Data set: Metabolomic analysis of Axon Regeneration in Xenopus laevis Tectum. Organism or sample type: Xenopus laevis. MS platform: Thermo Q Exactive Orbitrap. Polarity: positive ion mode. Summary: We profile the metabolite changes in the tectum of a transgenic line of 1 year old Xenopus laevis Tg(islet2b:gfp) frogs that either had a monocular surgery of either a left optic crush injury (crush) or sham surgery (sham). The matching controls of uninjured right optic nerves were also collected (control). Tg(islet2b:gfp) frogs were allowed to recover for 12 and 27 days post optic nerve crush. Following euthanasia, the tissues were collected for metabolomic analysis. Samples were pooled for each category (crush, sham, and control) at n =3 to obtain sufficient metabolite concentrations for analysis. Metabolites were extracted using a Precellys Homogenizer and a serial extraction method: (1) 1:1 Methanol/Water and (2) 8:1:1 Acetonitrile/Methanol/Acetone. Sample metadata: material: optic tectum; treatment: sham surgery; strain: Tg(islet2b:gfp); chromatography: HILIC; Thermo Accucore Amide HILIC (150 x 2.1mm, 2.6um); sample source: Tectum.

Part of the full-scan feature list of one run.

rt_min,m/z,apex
1.93,585.2866,1.7e5
1.93,244.2265,1.7e5
1.93,375.1609,1.7e5
1.93,81.9883,1.6e5
1.93,215.1248,1.6e5
1.93,127.1228,1.6e5
1.93,433.2824,1.6e5
1.93,270.2784,1.6e5
1.93,203.1750,1.6e5
1.93,224.1751,1.5e5
1.93,796.5393,1.5e5
1.93,371.0911,1.5e5
1.93,374.3406,1.4e5
1.93,318.2782,1.4e5
1.93,188.1640,1.4e5
1.93,625.3903,1.4e5
1.93,280.2991,1.4e5
1.93,318.2913,1.4e5
1.93,144.1380,1.3e5
1.93,239.1482,1.3e5
1.93,270.3147,1.3e5
1.93,444.3304,1.3e5
1.93,483.1640,1.3e5
1.93,773.4430,1.3e5
1.93,527.3101,1.3e5
1.93,114.1044,1.3e5
1.93,526.4296,1.3e5
1.93,342.3358,1.2e5
1.93,330.3146,1.2e5
1.93,186.1848,1.2e5
1.93,156.0417,1.2e5
1.93,512.4144,1.2e5
1.93,340.3928,1.2e5
1.93,449.3474,1.2e5
1.93,251.1846,1.2e5
1.93,398.2401,1.2e5
1.93,482.4037,1.2e5
1.93,172.1692,1.2e5
1.93,387.0859,1.1e5
1.93,226.9508,1.1e5
1.93,312.3615,1.1e5
1.93,140.0679,1.1e5
1.93,479.3580,1.1e5
1.93,449.2860,1.1e5
1.93,255.1558,1.0e5
1.93,434.3113,1.0e5
1.93,374.2613,1.0e5
1.93,160.1329,1.0e5
1.93,460.2679,9.9e4
1.93,342.1008,9.8e4
1.93,443.3330,9.8e4
1.93,101.1076,9.7e4
1.93,176.1390,9.7e4
1.93,132.0030,9.5e4
1.93,289.1403,9.5e4
1.93,550.2702,9.5e4
1.93,372.2580,9.4e4
1.93,99.0919,9.2e4
1.93,196.1440,9.1e4
1.93,414.2140,9.1e4
1.93,296.2423,9.0e4
1.93,326.2162,9.0e4
1.93,438.3778,9.0e4
1.93,202.1796,8.9e4
1.93,109.0761,8.7e4
1.93,713.4424,8.5e4
1.93,403.1923,8.5e4
1.93,230.2473,8.5e4
1.93,394.3518,8.3e4
1.93,326.2527,8.3e4
1.93,336.2733,8.3e4
1.93,405.2600,8.2e4
1.93,388.3926,8.2e4
1.93,150.1274,8.2e4
1.93,157.1696,8.2e4
1.93,328.3200,8.2e4
1.93,454.3723,8.0e4
1.93,658.5079,7.9e4
1.93,408.2439,7.9e4
1.93,440.4085,7.8e4
1.93,212.2003,7.7e4
1.93,629.3127,7.4e4
1.93,122.0964,7.3e4
1.93,516.3884,7.2e4
2.00,170.1550,6.8e5
2.00,144.9819,5.9e5
2.00,100.1123,4.4e5
2.00,102.1280,3.9e5
2.00,198.0973,3.0e5
2.00,85.0765,2.9e5
2.00,133.0758,2.7e5
2.00,212.1487,2.1e5
2.00,123.0791,1.7e5
2.00,228.2681,1.7e5
2.00,288.2889,1.6e5
2.00,203.1750,1.4e5
2.00,286.3096,1.4e5
2.00,176.1390,1.2e5
2.00,123.0552,1.1e5
2.00,101.1076,1.1e5
2.00,108.0809,1.0e5
2.00,197.1644,1.0e5
2.00,301.0745,9.8e4
2.00,330.2264,7.8e4
2.07,121.0162,8.0e4
2.12,227.1207,7.7e5
2.12,352.1815,7.7e5
2.12,153.1383,7.4e5
2.12,228.2317,6.8e5
2.12,184.1708,6.8e5
2.12,146.9801,6.7e5
2.12,346.3096,6.7e5
2.12,296.2941,6.7e5
2.12,165.1384,6.7e5
2.12,272.2577,6.4e5
2.12,300.2009,6.3e5
2.12,391.1923,6.3e5
2.12,256.1748,6.2e5
2.12,344.2269,5.8e5
2.12,178.1335,5.8e5
2.12,277.1042,5.7e5
2.12,169.1332,5.7e5
2.12,388.2530,5.6e5
2.12,116.1071,5.6e5
2.12,118.1227,5.5e5
2.12,312.2889,5.5e5
2.12,365.1564,5.2e5
2.12,100.1123,5.2e5
2.12,193.1332,5.1e5
2.12,597.3385,5.0e5
2.12,321.1302,5.0e5
2.12,137.0649,5.0e5
2.12,275.1383,5.0e5
2.12,277.1134,5.0e5
2.12,641.3647,4.9e5
2.12,129.1021,4.8e5
2.12,102.1280,4.7e5
2.12,182.1900,4.7e5
2.12,133.0759,4.5e5
2.12,233.0781,4.5e5
2.12,553.3124,4.4e5
2.12,158.1537,4.4e5
2.12,215.1250,4.2e5
2.12,198.0973,4.2e5
2.12,389.1766,4.1e5
2.12,409.1824,4.1e5
2.12,360.2370,4.1e5
2.12,196.2056,4.1e5
2.12,202.1797,4.0e5
2.12,314.3046,3.9e5
2.12,349.1823,3.9e5
2.12,85.0765,3.9e5
2.12,155.1540,3.8e5
2.12,179.1539,3.7e5
2.12,313.1977,3.6e5
2.12,685.3909,3.5e5
2.12,212.1488,3.4e5
2.12,453.2086,3.4e5
2.12,127.1229,3.3e5
2.12,186.1849,3.3e5
2.12,188.1639,3.2e5
2.12,172.1692,3.2e5
2.12,509.2864,3.2e5
2.12,156.0418,3.1e5
2.12,228.2681,3.1e5
2.12,270.2785,3.1e5
2.12,251.1847,3.1e5
2.12,497.2347,3.0e5
2.12,331.2082,3.0e5
2.12,119.1179,3.0e5
2.12,348.3252,2.9e5
2.12,224.1752,2.9e5
2.12,393.2850,2.9e5
2.12,181.1331,2.8e5
2.12,240.1800,2.8e5
2.12,81.0452,2.7e5
2.12,326.3774,2.6e5
2.12,368.4242,2.6e5
2.12,421.3162,2.6e5
2.12,244.2266,2.6e5
2.12,196.1441,2.5e5
2.12,375.1611,2.5e5
2.12,114.1278,2.5e5
2.12,144.1381,2.4e5
2.12,318.2783,2.4e5
2.12,203.1750,2.4e5
2.12,318.2914,2.3e5
2.12,176.1390,2.3e5
2.12,255.1561,2.3e5
2.12,215.1175,2.3e5
2.12,301.0745,2.2e5
2.12,330.3148,2.2e5
2.12,729.4170,2.2e5
2.12,280.2992,2.2e5
2.12,541.2608,2.1e5
2.12,213.1381,2.1e5
2.12,308.2423,2.1e5
2.12,183.1489,2.1e5
2.12,414.1467,2.1e5
2.12,150.1275,2.1e5
2.12,123.0791,2.1e5
2.12,288.2890,2.1e5
2.12,585.2868,2.0e5
2.12,199.1622,2.0e5
2.12,286.3096,2.0e5
2.12,174.1486,2.0e5
2.12,303.1197,2.0e5
2.12,328.2321,2.0e5
2.12,160.1329,1.9e5
2.12,239.1483,1.9e5
2.12,374.3408,1.9e5
2.12,140.0679,1.9e5
2.12,226.9510,1.9e5
2.12,126.1277,1.9e5
2.12,173.0781,1.8e5
2.12,117.1023,1.8e5
2.12,268.2111,1.8e5
2.12,216.1954,1.8e5
2.12,444.3306,1.8e5
2.12,387.0861,1.8e5
2.12,414.2144,1.7e5
2.12,151.1227,1.7e5
2.12,113.1056,1.7e5
2.12,294.2785,1.7e5
2.12,122.0964,1.7e5
2.12,199.1226,1.7e5
2.12,109.0762,1.7e5
2.12,398.2405,1.6e5
2.12,289.1404,1.6e5
2.12,136.1119,1.6e5
2.12,388.2406,1.6e5
2.12,197.1645,1.6e5
2.12,270.3148,1.6e5
2.12,342.3358,1.6e5
2.12,213.1778,1.6e5
2.12,449.2862,1.6e5
2.12,302.2836,1.5e5
2.12,222.1695,1.5e5
2.12,123.0553,1.5e5
2.12,527.3103,1.5e5
2.12,180.0586,1.5e5
2.12,204.1954,1.5e5
2.12,113.1096,1.4e5
2.12,173.1070,1.4e5
2.12,157.1697,1.4e5
2.12,465.2603,1.4e5
2.12,342.1010,1.4e5
2.12,278.0665,1.4e5
2.12,449.3474,1.4e5
2.12,137.0586,1.4e5
2.12,101.1076,1.3e5
2.12,434.3115,1.3e5
2.12,90.9770,1.3e5
2.12,143.1177,1.3e5
2.12,312.3616,1.3e5
2.12,296.2424,1.3e5
2.12,194.1284,1.3e5
2.12,242.2473,1.3e5
2.12,254.2836,1.3e5
2.12,328.3201,1.3e5
2.12,479.3579,1.2e5
2.12,154.0972,1.2e5
2.12,116.1434,1.2e5
2.12,176.1430,1.2e5
2.12,310.2733,1.2e5
2.12,169.1696,1.2e5
2.12,547.3595,1.2e5
2.12,178.1223,1.2e5
2.12,108.0809,1.2e5
2.12,320.2940,1.2e5
2.12,165.1019,1.2e5
2.12,250.2007,1.2e5
2.12,128.1433,1.2e5
2.12,228.1951,1.2e5
2.12,430.2424,1.1e5
2.12,388.3928,1.1e5
2.12,197.1104,1.1e5
2.12,230.1647,1.1e5
2.12,99.0920,1.1e5
2.12,340.3929,1.1e5
2.12,443.3333,1.1e5
2.12,460.2680,1.1e5
2.12,123.0916,1.1e5
2.12,495.0892,1.0e5
2.12,403.1924,1.0e5
2.12,242.2109,1.0e5
2.12,184.1118,1.0e5
2.12,317.0484,1.0e5
2.12,94.0655,1.0e5
2.12,180.0876,1.0e5
2.12,330.3106,1.0e5
2.12,155.1176,1.0e5
2.12,172.1328,1.0e5
2.12,550.2708,9.9e4
2.12,473.2635,9.9e4
2.12,242.2836,9.8e4
2.12,127.0865,9.7e4
2.12,425.2861,9.6e4
2.12,233.2007,9.6e4
2.12,372.2581,9.5e4
2.12,503.3331,9.4e4
2.12,368.3515,9.4e4
2.12,233.1742,9.4e4
2.12,221.1855,9.3e4
2.12,483.1642,9.3e4
2.12,479.0946,9.3e4
2.12,277.0770,9.2e4
2.12,164.1431,9.1e4
2.12,142.1588,9.1e4
2.12,156.1395,9.0e4
2.12,319.1145,9.0e4
2.12,468.3884,8.9e4
2.12,817.4689,8.9e4
2.12,183.0947,8.8e4
2.12,453.1662,8.6e4
2.12,129.1385,8.6e4
2.12,472.3620,8.5e4
2.12,336.2735,8.5e4
2.12,511.0844,8.4e4
2.12,380.3360,8.3e4
2.12,193.1809,8.3e4
2.12,424.3622,8.2e4
2.12,174.1849,8.0e4
2.12,230.2474,8.0e4
2.12,408.2440,8.0e4
2.12,394.3517,7.9e4
2.12,162.1274,7.9e4
2.12,376.3564,7.8e4
2.12,242.9249,7.8e4
2.12,330.1990,7.8e4
2.12,429.3176,7.7e4
2.12,405.2600,7.7e4
2.12,173.1282,7.7e4
2.12,160.1693,7.5e4
2.12,190.1587,7.4e4
2.12,557.1779,7.4e4
2.12,270.2422,7.2e4
2.14,620.4352,6.2e5
2.14,532.3830,5.8e5
2.14,576.4091,5.7e5
2.14,664.4612,5.2e5
2.14,488.3571,4.0e5
2.14,708.4875,3.9e5
2.14,177.0880,3.4e5
2.14,608.3835,3.2e5
2.14,437.2345,2.6e5
2.14,493.3122,2.4e5
2.14,581.3644,2.3e5
2.14,393.2083,2.3e5
2.14,537.3384,2.2e5
2.14,652.4098,2.2e5
2.14,371.0913,2.1e5
2.14,87.0921,2.0e5
2.14,95.0607,1.9e5
2.14,752.5136,1.8e5
2.14,796.5397,1.6e5
2.14,213.1051,1.5e5
2.14,773.4432,1.3e5
2.14,713.4429,1.3e5
2.14,629.3129,1.2e5
2.14,565.3610,1.2e5
2.14,482.4038,1.1e5
2.14,405.0523,1.0e5
2.14,115.1230,9.2e4
2.14,673.3393,8.6e4
2.14,600.4667,8.5e4
2.14,512.4145,8.4e4
2.14,326.2527,8.2e4
2.14,526.4300,8.1e4
2.14,570.4561,8.1e4
2.14,836.5203,7.8e4
2.14,438.3778,7.8e4
2.14,326.2164,7.6e4
2.14,516.3883,7.6e4
2.16,481.2606,2.5e5
2.16,625.3906,2.4e5
2.16,525.2868,2.0e5
2.16,669.4165,1.9e5
2.16,569.3128,1.6e5
2.16,613.3389,1.6e5
2.16,657.3651,1.1e5
2.30,100.1123,6.3e5
2.30,85.0765,5.3e5
2.30,87.1002,4.6e5
2.30,95.0607,4.5e5
2.30,81.0452,3.3e5
2.30,103.0950,2.7e5
2.30,184.1701,1.9e5
2.31,79.9902,7.6e5
2.31,346.3094,5.1e5
2.31,116.1070,4.8e5
2.31,312.2887,4.3e5
2.31,321.1300,4.1e5
2.31,597.3381,4.1e5
2.31,641.3644,3.9e5
2.31,409.1822,3.4e5
2.31,275.1381,3.3e5
2.31,553.3121,3.3e5
2.31,685.3907,3.0e5
2.31,123.0791,2.9e5
